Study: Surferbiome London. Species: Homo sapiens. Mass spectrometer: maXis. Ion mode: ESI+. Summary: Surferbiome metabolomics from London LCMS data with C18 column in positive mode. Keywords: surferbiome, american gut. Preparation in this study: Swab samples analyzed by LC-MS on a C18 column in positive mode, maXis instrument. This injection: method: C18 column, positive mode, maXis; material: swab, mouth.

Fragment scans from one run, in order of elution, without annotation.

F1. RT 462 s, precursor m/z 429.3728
# S, 50-100%
411.317; 427.305; 427.351; 429.367
# M, 15-50%
95.086; 108.088; 109.108; 137.145; 153.063; 169.096; 175.159; 200.016; 204.119; 273.265; 281.220; 313.239; 328.228; 332.267; 407.302; 411.362; 412.372; 413.341

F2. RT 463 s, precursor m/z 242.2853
# S, 50-100%
242.286
# M, 15-50%
183.104
# W, 0-15%
103.078; 109.099; 111.074; 127.152; 141.162; 183.138; 184.084; 185.884; 188.836; 207.146; 209.157; 216.116; 219.190; 223.133; 225.169; 233.781

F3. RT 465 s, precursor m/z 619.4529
# S, 50-100%
108.088; 117.093; 204.154; 205.160
# M, 15-50%
84.901; 115.076; 118.093; 132.106; 137.108; 166.131; 175.133; 176.136; 195.149; 198.146; 233.173; 315.173; 320.236; 335.358; 337.195; 431.216; 455.261; 617.405

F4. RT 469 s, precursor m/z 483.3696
# S, 50-100%
481.348; 483.370
# M, 15-50%
125.099; 153.098; 242.028; 269.195; 339.275; 352.245; 465.375
# W, 0-15%
107.054; 131.071; 137.097; 166.137; 177.109; 177.167; 190.169; 207.105; 208.138; 215.174; 235.242; 327.307; 468.402

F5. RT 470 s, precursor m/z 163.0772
# S, 50-100%
163.078
# M, 15-50%
91.054; 105.060; 114.963; 131.874; 133.991
# W, 0-15%
101.098; 105.034; 117.958; 118.970; 147.114

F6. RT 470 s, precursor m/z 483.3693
# S, 50-100%
483.369
# W, 0-15%
93.071; 95.086; 97.103; 109.102; 119.086; 125.098; 131.073; 171.103; 183.104; 189.114; 233.080; 251.137; 253.214; 367.330; 370.672; 424.245; 445.367; 452.429; 467.391; 481.285; 481.353

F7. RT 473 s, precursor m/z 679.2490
# S, 50-100%
365.138
# M, 15-50%
117.094; 175.133; 337.103; 338.110; 366.138
# W, 0-15%
99.084; 133.086; 186.126; 215.150; 286.869; 291.222; 302.212; 323.185; 365.193; 447.295; 462.359; 503.326; 505.328; 563.373; 677.436; 677.494

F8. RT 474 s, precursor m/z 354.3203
# S, 50-100%
331.302; 354.318
# M, 15-50%
99.066; 113.079; 117.074; 122.042; 163.119; 240.266; 313.294; 314.020; 317.322; 332.309; 333.319
# W, 0-15%
118.085; 125.094; 185.102; 275.278; 293.216; 294.054; 314.301; 315.303; 352.315

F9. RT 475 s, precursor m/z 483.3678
# S, 50-100%
171.103; 483.367
# M, 15-50%
107.084; 107.099; 125.095; 133.102; 137.133; 141.094; 154.136; 155.106; 173.121; 189.118; 190.090; 207.104; 209.114; 255.223; 280.101; 356.327; 411.303; 464.381; 481.245; 481.342

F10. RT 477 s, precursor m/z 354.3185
# S, 50-100%
331.304; 354.316
# M, 15-50%
97.048; 115.056; 122.064; 148.089; 313.290; 331.350; 332.304
# W, 0-15%
83.025; 97.103; 121.071; 129.073; 129.098; 141.108; 163.119; 169.122; 209.116; 219.181; 240.231; 291.228; 293.686

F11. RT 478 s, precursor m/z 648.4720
# S, 50-100%
337.106
# W, 0-15%
99.082; 101.096; 108.085; 115.074; 116.078; 117.094; 149.058; 175.131; 176.137; 204.153; 230.754; 233.177; 262.193; 291.214; 301.742; 337.238; 338.111; 367.258; 425.377; 451.261

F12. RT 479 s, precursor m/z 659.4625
# S, 50-100%
117.091; 175.135; 262.196; 302.213; 563.376
# M, 15-50%
100.115; 115.077; 135.108; 186.125; 204.154; 224.180; 244.171; 245.171; 264.189; 302.703; 319.745; 360.760; 482.365; 505.333; 545.362; 621.432; 656.531

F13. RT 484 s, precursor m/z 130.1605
# S, 50-100%
130.160
# W, 0-15%
86.096; 95.088; 97.009; 100.065; 111.021; 112.015; 113.970; 113.987; 116.971

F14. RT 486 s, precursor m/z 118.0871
# S, 50-100%
118.088
# M, 15-50%
91.054; 95.770; 112.696; 115.501

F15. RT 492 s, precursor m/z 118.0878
# S, 50-100%
118.088
# M, 15-50%
76.042; 83.668

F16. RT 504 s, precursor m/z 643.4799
# S, 50-100%
149.065; 171.107; 229.193; 243.069; 243.174; 284.206; 285.212; 308.186; 313.275; 317.172; 319.231; 327.210; 337.100; 341.303; 369.221; 370.323; 495.446; 523.395; 525.339; 640.965; 641.440; 641.475

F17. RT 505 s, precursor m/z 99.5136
# S, 50-100%
89.002

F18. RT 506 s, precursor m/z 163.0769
# S, 50-100%
163.079
# M, 15-50%
105.036; 118.972; 143.963

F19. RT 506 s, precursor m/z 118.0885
# S, 50-100%
118.088
# M, 15-50%
100.075

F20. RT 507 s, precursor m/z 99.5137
# S, 50-100%
99.513
# M, 15-50%
97.009

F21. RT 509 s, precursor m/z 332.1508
# S, 50-100%
149.062
# W, 0-15%
105.036; 150.066; 150.095

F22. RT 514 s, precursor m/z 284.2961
# S, 50-100%
284.296
# W, 0-15%
82.944; 85.105; 95.082; 97.107; 148.959; 165.167; 192.871; 214.143; 215.886; 223.214; 238.252; 240.953; 242.288; 243.072; 243.884; 247.242; 262.892; 266.144; 266.290; 267.176; 282.278

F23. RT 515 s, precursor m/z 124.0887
# S, 50-100%
124.089
# W, 0-15%
103.074

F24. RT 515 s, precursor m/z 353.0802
# S, 50-100%
351.214; 353.081
# M, 15-50%
105.068; 120.083; 145.124; 177.003; 197.118; 211.151; 217.085; 235.904; 260.214; 267.157; 287.004; 287.175; 295.283; 328.953; 329.844; 331.300; 334.238; 337.312; 339.348; 351.117

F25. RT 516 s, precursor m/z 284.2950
# S, 50-100%
284.297
# M, 15-50%
80.948; 95.086; 107.088; 111.079; 112.120; 115.965; 139.077; 147.083; 153.090; 161.092; 208.996; 227.133; 237.197; 238.878; 239.108; 242.295; 251.161; 262.888; 265.185; 265.262; 282.148

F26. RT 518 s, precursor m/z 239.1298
# S, 50-100%
163.077
# M, 15-50%
105.034; 163.122; 192.101
# W, 0-15%
80.948; 99.082; 105.098; 106.044; 117.098; 123.041; 130.884; 164.088; 179.104; 181.124; 221.142

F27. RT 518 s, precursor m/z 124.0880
# S, 50-100%
124.089
# W, 0-15%
83.060; 98.971

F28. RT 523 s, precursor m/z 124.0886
# S, 50-100%
124.089
# W, 0-15%
107.064; 115.110

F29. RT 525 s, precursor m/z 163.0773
# S, 50-100%
105.034; 163.078
# M, 15-50%
91.053; 117.960; 143.961; 157.989
# W, 0-15%
118.061

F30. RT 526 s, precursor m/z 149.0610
# S, 50-100%
105.033; 149.063
# M, 15-50%
106.042; 116.976
